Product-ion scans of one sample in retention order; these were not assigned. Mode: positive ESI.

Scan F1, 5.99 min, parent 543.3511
57.0704 9
59.0496 10
61.0289 8
67.9364 5
69.0703 6
70.8888 6
71.0859 9
81.0702 13
83.9991 6
84.0810 6
85.0286 13
85.1012 6
87.0443 8
89.0598 11
95.0857 15
104.1071 12
119.0863 7
133.0862 8
135.1170 7
159.1012 9
161.1615 6
217.1221 7
377.6967 7
497.3072 14
543.3520 100

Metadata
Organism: Mus musculus
MS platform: Q Exactive
Sample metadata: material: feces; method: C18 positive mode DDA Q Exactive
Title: Maternal Infant Mouse Antibiotics
Accession: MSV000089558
